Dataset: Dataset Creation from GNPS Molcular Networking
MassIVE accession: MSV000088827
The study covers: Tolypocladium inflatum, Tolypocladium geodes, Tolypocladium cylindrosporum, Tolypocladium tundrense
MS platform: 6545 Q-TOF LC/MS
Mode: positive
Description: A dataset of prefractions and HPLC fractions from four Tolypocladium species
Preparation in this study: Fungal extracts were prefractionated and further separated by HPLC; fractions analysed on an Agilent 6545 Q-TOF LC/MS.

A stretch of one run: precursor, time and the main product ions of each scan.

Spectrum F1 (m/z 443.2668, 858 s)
56.965: 6; 57.071: 3; 69.071: 3; 71.083: 3; 82.978: 2; 98.975: 4; 107.014: 2; 109.102: 2; 112.989: 18; 132.908: 2; 148.120: 2; 153.091: 3; 178.009: 5; 194.096: 2; 195.100: 2; 207.144: 5; 323.224: 100; 324.228: 32

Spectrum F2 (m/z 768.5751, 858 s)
282.128: 3; 329.247: 3; 330.244: 2; 338.190: 3; 341.305: 4; 344.226: 6; 393.230: 2; 412.232: 2; 622.450: 2; 696.498: 12; 697.515: 2; 713.390: 3; 725.104: 2; 752.520: 9; 753.524: 3; 754.528: 3; 766.959: 2; 768.575: 100

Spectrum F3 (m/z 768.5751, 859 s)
86.096: 9; 143.971: 8; 173.114: 6; 198.033: 7; 254.091: 6; 329.242: 38; 330.243: 10; 338.190: 20; 341.313: 11; 342.308: 9; 371.252: 12; 378.284: 7; 393.204: 10; 403.084: 11; 463.320: 19; 464.321: 15; 626.408: 7; 768.576: 100

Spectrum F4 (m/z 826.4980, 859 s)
382.302: 1; 451.087: 2; 482.201: 2; 516.334: 1; 544.404: 1; 547.296: 2; 664.385: 1; 682.811: 4; 699.414: 2; 729.632: 2; 792.515: 5; 811.174: 1; 826.498: 100

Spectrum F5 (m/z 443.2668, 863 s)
82.979: 74; 93.069: 58; 96.997: 73; 98.976: 55; 107.013: 47; 112.049: 52; 112.993: 63; 123.046: 43; 135.046: 38; 139.079: 62; 163.078: 63; 165.094: 64; 180.116: 52; 192.112: 72; 209.086: 66; 221.917: 42; 235.165: 51; 323.222: 100

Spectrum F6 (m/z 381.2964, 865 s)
153.094: 9; 169.100: 22; 186.010: 25; 191.111: 14; 250.120: 61; 252.171: 17; 254.156: 4; 321.231: 35; 334.198: 2; 363.341: 5; 365.326: 9; 381.294: 100

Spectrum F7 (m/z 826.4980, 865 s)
329.240: 9; 342.308: 31; 371.214: 8; 440.186: 4; 522.310: 5; 566.551: 12; 612.389: 4; 826.498: 100

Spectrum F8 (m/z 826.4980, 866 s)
273.057: 23; 329.241: 32; 397.174: 11; 414.287: 3; 440.195: 37; 471.104: 4; 472.215: 8; 483.213: 15; 486.203: 15; 513.230: 2; 521.281: 7; 570.288: 7; 683.453: 6; 705.447: 5; 713.370: 2; 735.465: 6; 812.478: 3; 826.494: 100

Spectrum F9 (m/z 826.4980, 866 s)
57.033: 25; 57.068: 32; 88.997: 51; 197.059: 10; 203.177: 11; 215.116: 31; 235.037: 14; 329.240: 100; 330.282: 12; 379.237: 7; 397.181: 14; 412.153: 15; 414.154: 16; 414.179: 10; 415.179: 10; 440.189: 21; 482.213: 17; 518.263: 8

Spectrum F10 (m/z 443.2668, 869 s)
58.072: 14; 84.959: 13; 85.100: 14; 105.068: 19; 112.989: 10; 115.021: 15; 123.049: 2; 146.105: 4; 151.147: 6; 167.109: 2; 179.109: 5; 197.119: 3; 219.118: 2; 221.151: 4; 229.197: 6; 277.166: 4; 323.224: 100; 324.227: 22

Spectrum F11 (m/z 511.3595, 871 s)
64.977: 10; 123.042: 3; 134.090: 1; 223.131: 6; 233.150: 3; 258.167: 2; 273.294: 7; 326.239: 1; 385.065: 3; 465.245: 9; 511.358: 100

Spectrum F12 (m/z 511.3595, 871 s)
69.070: 13; 189.146: 32; 195.083: 2; 215.177: 19; 302.159: 20; 377.286: 41; 511.360: 100

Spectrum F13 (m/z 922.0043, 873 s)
637.368: 3; 757.752: 1; 778.523: 10; 840.945: 6; 905.337: 11; 922.009: 100

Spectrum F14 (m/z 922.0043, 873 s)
226.160: 13; 535.259: 8; 551.172: 1; 553.647: 4; 599.506: 4; 603.528: 9; 626.335: 9; 789.975: 6; 922.009: 100

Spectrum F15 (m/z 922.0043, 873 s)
64.977: 20; 65.019: 65; 101.058: 27; 229.923: 19; 232.921: 29; 260.891: 24; 321.929: 18; 341.933: 19; 342.918: 27; 350.962: 29; 543.960: 45; 566.960: 31; 574.277: 28; 674.317: 25; 677.973: 42; 678.985: 58; 770.994: 35; 922.006: 100

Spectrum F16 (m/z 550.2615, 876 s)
57.069: 56; 146.116: 20; 236.098: 30; 405.272: 23; 425.139: 20; 433.208: 25; 484.245: 31; 504.042: 16; 550.262: 100

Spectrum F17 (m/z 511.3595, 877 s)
283.168: 2; 293.220: 2; 358.167: 2; 440.790: 2; 467.259: 2; 470.222: 5; 511.359: 100

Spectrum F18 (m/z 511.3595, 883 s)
81.072: 3; 279.194: 1; 279.229: 1; 282.278: 10; 293.191: 5; 455.319: 4; 471.279: 3; 511.359: 100

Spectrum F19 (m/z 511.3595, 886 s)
137.057: 4; 169.050: 3; 193.120: 6; 197.071: 5; 300.290: 7; 511.359: 100

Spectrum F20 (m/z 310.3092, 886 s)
99.042: 43; 142.123: 4; 191.179: 51; 203.176: 19; 268.296: 15; 310.307: 100

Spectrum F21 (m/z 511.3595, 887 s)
60.045: 4; 84.045: 16; 103.075: 1; 270.279: 24; 298.306: 1; 311.141: 5; 511.361: 100

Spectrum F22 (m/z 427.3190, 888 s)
69.068: 100; 126.134: 38; 147.119: 13; 159.116: 15; 177.090: 74; 202.127: 7; 204.187: 24; 291.190: 4; 296.126: 60; 301.242: 11; 309.256: 14; 357.240: 16; 409.304: 16; 410.336: 20; 412.366: 13

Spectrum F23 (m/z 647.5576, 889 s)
67.054: 100; 291.212: 27; 363.292: 41; 439.354: 88; 582.039: 93; 605.770: 36

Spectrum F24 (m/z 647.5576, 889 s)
57.070: 70; 279.211: 20; 281.228: 25; 593.348: 26; 632.529: 54; 647.565: 100

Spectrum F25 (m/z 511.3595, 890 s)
60.044: 100; 69.069: 45; 70.064: 91; 77.005: 30

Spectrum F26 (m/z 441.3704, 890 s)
90.975: 12; 138.133: 11; 174.952: 25; 253.195: 5; 265.159: 7; 323.221: 8; 333.205: 23; 397.257: 11; 400.213: 5; 407.329: 21; 423.362: 20; 425.366: 5; 441.369: 100

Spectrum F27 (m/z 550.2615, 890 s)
89.060: 6; 91.978: 21; 117.090: 8; 133.083: 7; 191.176: 42; 339.189: 30; 356.203: 13; 541.826: 12; 541.888: 16; 550.261: 100

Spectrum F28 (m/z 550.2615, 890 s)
88.075: 88; 254.125: 100; 352.951: 5; 523.274: 50

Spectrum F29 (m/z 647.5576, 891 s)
161.120: 1; 192.184: 4; 235.149: 13; 428.303: 6; 492.307: 2; 627.312: 5; 631.308: 4; 647.567: 100

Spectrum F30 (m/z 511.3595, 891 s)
67.054: 5; 90.055: 9; 112.084: 10; 342.305: 5; 429.375: 11; 440.288: 7; 495.381: 7; 496.085: 3; 511.360: 100

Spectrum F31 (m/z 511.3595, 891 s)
59.049: 52; 83.083: 73; 84.043: 100; 282.278: 84; 297.179: 66; 493.334: 36; 511.362: 68

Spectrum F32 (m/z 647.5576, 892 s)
59.049: 54; 184.072: 100; 260.216: 50; 298.204: 29; 457.243: 82; 607.292: 27

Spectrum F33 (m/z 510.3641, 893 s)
69.069: 100; 117.094: 16; 228.172: 23; 300.235: 68

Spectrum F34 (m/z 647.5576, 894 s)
89.058: 23; 194.150: 11; 270.164: 13; 332.264: 12; 456.297: 4; 580.768: 6; 581.139: 4; 586.341: 7; 632.598: 4; 647.566: 100

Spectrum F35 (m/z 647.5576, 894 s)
59.049: 55; 123.042: 12; 326.961: 7; 343.331: 13; 343.735: 8; 517.274: 5; 647.564: 100

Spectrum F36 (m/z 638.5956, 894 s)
99.115: 43; 99.132: 6; 133.084: 28; 134.088: 51; 141.113: 19; 341.301: 61; 422.959: 22; 441.794: 7; 469.313: 22; 487.316: 54; 582.240: 21; 583.245: 17; 620.351: 24; 638.597: 100

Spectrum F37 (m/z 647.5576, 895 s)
58.958: 13; 67.015: 14; 83.051: 14; 237.160: 13; 305.207: 20; 311.938: 9; 317.221: 4; 459.341: 12; 525.857: 11; 593.430: 6; 647.563: 100

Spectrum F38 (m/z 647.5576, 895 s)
57.070: 75; 121.099: 23; 143.115: 50; 162.089: 28; 175.133: 83; 187.107: 19; 213.138: 30; 275.179: 12; 301.187: 42; 301.212: 100; 304.817: 9; 311.297: 38; 489.220: 19; 544.701: 9; 562.282: 28

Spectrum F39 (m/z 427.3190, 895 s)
69.070: 18; 70.066: 7; 165.093: 10; 185.097: 22; 201.121: 15; 221.116: 14; 224.149: 40; 231.214: 22; 243.177: 38; 299.239: 14; 303.187: 14; 316.163: 13; 327.270: 24; 333.276: 16; 339.198: 15; 365.265: 24; 412.274: 18; 427.316: 100

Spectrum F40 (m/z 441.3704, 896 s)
123.041: 15; 179.177: 10; 221.151: 3; 230.195: 28; 234.175: 22; 323.226: 23; 337.003: 9; 424.264: 10; 441.368: 100

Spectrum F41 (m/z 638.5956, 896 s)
60.054: 17; 83.085: 5; 189.941: 5; 307.310: 17; 370.741: 32; 558.109: 16; 559.468: 11; 563.330: 6; 572.414: 29; 582.245: 34; 583.249: 21; 607.454: 7; 638.598: 100

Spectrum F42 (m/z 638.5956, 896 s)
97.098: 30; 146.090: 14; 223.114: 19; 225.149: 6; 227.097: 10; 297.136: 13; 304.260: 42; 307.007: 4; 311.294: 15; 315.194: 16; 334.329: 17; 335.338: 12; 337.017: 29; 393.085: 13; 410.195: 24; 469.290: 5; 526.159: 8; 638.594: 100

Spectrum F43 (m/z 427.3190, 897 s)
97.063: 57; 110.066: 38; 129.068: 81; 142.920: 35; 147.113: 60; 199.141: 88; 261.104: 87; 267.177: 20; 300.194: 70; 301.261: 31; 303.192: 64; 317.201: 79; 342.010: 21; 367.299: 58; 393.315: 46; 410.307: 48; 411.323: 37; 427.318: 100

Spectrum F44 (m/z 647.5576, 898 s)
174.132: 12; 277.211: 9; 445.328: 6; 638.020: 8; 647.561: 100

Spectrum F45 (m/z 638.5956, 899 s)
125.132: 31; 133.085: 25; 335.345: 7; 340.190: 34; 340.226: 1; 353.227: 3; 357.194: 5; 437.254: 22; 512.267: 4; 582.241: 16; 622.437: 11; 638.591: 100

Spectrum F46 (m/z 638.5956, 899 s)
59.059: 30; 79.056: 12; 89.059: 60; 90.064: 9; 108.088: 40; 119.084: 40; 147.113: 32; 191.075: 29; 311.294: 11; 331.308: 100; 332.319: 12; 333.332: 37; 334.323: 12; 335.339: 72; 358.206: 12; 532.817: 24; 564.352: 10; 638.600: 83

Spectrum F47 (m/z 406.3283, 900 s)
57.032: 21; 63.042: 70; 128.080: 88; 181.119: 62; 205.157: 20; 282.183: 38; 360.326: 100; 361.324: 42; 374.292: 89

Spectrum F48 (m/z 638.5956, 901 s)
89.059: 100; 135.093: 5; 221.141: 17; 331.311: 7; 339.186: 36; 358.200: 35; 450.319: 12; 584.247: 13; 585.247: 8; 592.846: 27; 611.288: 8; 638.597: 38

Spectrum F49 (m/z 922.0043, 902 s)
187.940: 6; 392.267: 18; 872.061: 8; 876.585: 2; 922.004: 100

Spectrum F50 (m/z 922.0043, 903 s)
89.058: 10; 125.132: 17; 305.211: 12; 433.938: 4; 565.965: 3; 609.754: 7; 715.359: 9; 885.518: 9; 922.008: 100

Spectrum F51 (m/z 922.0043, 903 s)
92.030: 98; 154.089: 21; 267.118: 33; 298.894: 30; 299.922: 15; 319.227: 16; 443.304: 23; 453.955: 17; 481.221: 15; 528.478: 32; 566.932: 27; 581.224: 16; 675.987: 20; 677.970: 29; 680.504: 31; 769.974: 70; 789.993: 100; 922.009: 78

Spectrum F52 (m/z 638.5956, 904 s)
139.041: 10; 205.143: 11; 257.242: 9; 258.249: 10; 317.177: 4; 341.298: 11; 341.368: 7; 573.319: 11; 601.124: 6; 622.618: 12; 623.376: 14; 638.599: 100

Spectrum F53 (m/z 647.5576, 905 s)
57.034: 34; 59.048: 27; 349.253: 26; 605.525: 27; 647.555: 100

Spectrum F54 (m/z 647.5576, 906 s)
59.048: 100; 150.050: 70; 163.151: 38; 175.113: 24; 196.105: 40; 256.872: 5; 260.171: 9; 282.278: 23; 287.140: 53

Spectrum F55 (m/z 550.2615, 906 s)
245.224: 24; 318.007: 10; 326.886: 19; 359.180: 18; 474.430: 11; 486.238: 16; 522.280: 10; 550.262: 100

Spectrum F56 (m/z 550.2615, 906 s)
57.068: 33; 58.072: 56; 67.052: 48; 97.100: 68; 161.134: 18; 203.123: 26; 208.102: 27; 271.250: 3; 312.300: 22; 327.307: 7; 373.144: 5; 402.218: 18; 431.213: 8; 478.233: 100; 506.237: 12; 522.272: 31; 523.266: 12; 550.256: 33

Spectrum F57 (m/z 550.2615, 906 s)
57.072: 43; 67.056: 24; 89.059: 20; 232.105: 11; 234.121: 100; 273.128: 25; 355.095: 5; 355.139: 22; 381.187: 51; 438.401: 14; 479.236: 42

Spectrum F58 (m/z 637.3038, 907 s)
101.059: 53; 205.140: 18; 241.247: 18; 439.361: 31; 526.189: 19; 537.244: 4; 555.251: 8; 559.459: 4; 565.350: 31; 581.237: 52; 582.243: 44; 622.454: 14; 637.307: 100

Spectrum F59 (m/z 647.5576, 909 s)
57.034: 57; 187.109: 95; 222.233: 16; 343.329: 43; 351.139: 43; 481.191: 34; 497.820: 27; 528.345: 21; 587.376: 31; 604.355: 29; 647.559: 100

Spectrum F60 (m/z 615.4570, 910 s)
59.048: 31; 141.114: 14; 175.147: 33; 287.200: 12; 305.285: 34; 335.218: 20; 336.222: 15; 342.017: 21; 386.348: 4; 412.253: 2; 596.345: 7; 615.457: 100

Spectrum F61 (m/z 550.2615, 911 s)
83.084: 33; 87.044: 46; 266.163: 14; 288.166: 22; 311.294: 13; 313.296: 14; 465.286: 5; 479.333: 7; 495.087: 11; 517.231: 31; 550.266: 100

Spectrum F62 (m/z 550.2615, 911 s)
109.102: 82; 184.889: 100; 358.180: 37; 377.223: 38; 420.359: 83; 460.225: 53; 478.245: 21; 479.243: 17; 486.534: 38; 488.229: 8; 507.238: 27; 522.264: 95; 524.284: 5; 550.258: 80

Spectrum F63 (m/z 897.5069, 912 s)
101.065: 21; 259.202: 4; 638.310: 36; 648.154: 3; 865.345: 3; 867.023: 16; 869.523: 1; 878.546: 3; 897.511: 100

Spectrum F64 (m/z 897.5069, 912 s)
175.134: 6; 213.126: 19; 219.174: 6; 232.131: 9; 322.145: 9; 404.221: 5; 447.029: 4; 555.289: 8; 747.518: 11; 866.480: 6; 897.513: 100

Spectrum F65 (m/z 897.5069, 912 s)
219.175: 51; 270.203: 21; 330.148: 45; 400.224: 20; 591.330: 30; 619.315: 25; 621.341: 30; 662.413: 10; 716.402: 42; 841.520: 15; 869.521: 21; 870.515: 94; 871.526: 18; 872.547: 22; 897.514: 100

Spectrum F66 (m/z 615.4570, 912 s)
55.054: 18; 59.048: 75; 134.087: 17; 270.157: 13; 275.133: 37; 280.223: 93; 317.208: 27; 334.234: 20; 334.323: 47; 335.221: 100; 336.220: 50; 337.177: 34; 345.297: 85; 399.143: 9; 473.160: 45; 516.350: 25; 595.217: 17; 598.452: 45

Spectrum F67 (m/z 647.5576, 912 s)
367.141: 5; 471.339: 32; 473.296: 28; 496.341: 44; 513.763: 15; 539.300: 9; 567.428: 7; 594.412: 8; 629.421: 14; 647.553: 100

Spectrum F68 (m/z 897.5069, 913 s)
219.173: 21; 349.130: 15; 361.173: 16; 508.379: 8; 515.371: 15; 677.469: 10; 696.386: 6; 697.479: 7; 897.508: 100

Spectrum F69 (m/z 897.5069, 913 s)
57.035: 42; 89.058: 41; 179.107: 7; 219.173: 100; 298.161: 30; 353.172: 11; 373.192: 37; 501.258: 40; 590.276: 16; 591.298: 15; 609.297: 45; 869.518: 38; 869.685: 19; 870.524: 10; 871.524: 39; 872.516: 18; 897.510: 97

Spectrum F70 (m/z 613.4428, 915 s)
73.045: 52; 125.134: 24; 169.123: 47; 235.133: 69; 319.223: 36; 333.208: 25; 334.245: 27; 335.216: 68; 335.722: 7; 336.251: 62; 377.116: 32; 480.167: 31; 529.341: 22; 595.336: 17; 597.424: 13; 597.449: 13; 599.558: 25; 613.438: 100

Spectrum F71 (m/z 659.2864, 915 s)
237.108: 50; 307.279: 25; 335.303: 29; 336.245: 35; 546.814: 21; 643.482: 42; 659.282: 100

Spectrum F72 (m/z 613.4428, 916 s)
59.050: 62; 90.974: 11; 97.103: 19; 203.102: 67; 297.115: 17; 305.302: 12; 308.313: 93; 315.187: 56; 317.209: 66; 319.220: 39; 331.256: 68; 335.220: 100; 335.334: 12; 336.224: 67; 423.280: 45; 453.359: 23; 473.250: 12; 571.294: 28

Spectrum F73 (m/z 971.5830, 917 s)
249.167: 4; 366.195: 14; 718.457: 6; 785.381: 4; 954.117: 4; 971.579: 100

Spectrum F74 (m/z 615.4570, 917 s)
71.088: 4; 113.061: 18; 290.913: 10; 298.084: 3; 298.102: 3; 334.228: 10; 335.215: 14; 336.225: 9; 338.240: 7; 467.139: 4; 479.162: 6; 615.454: 100
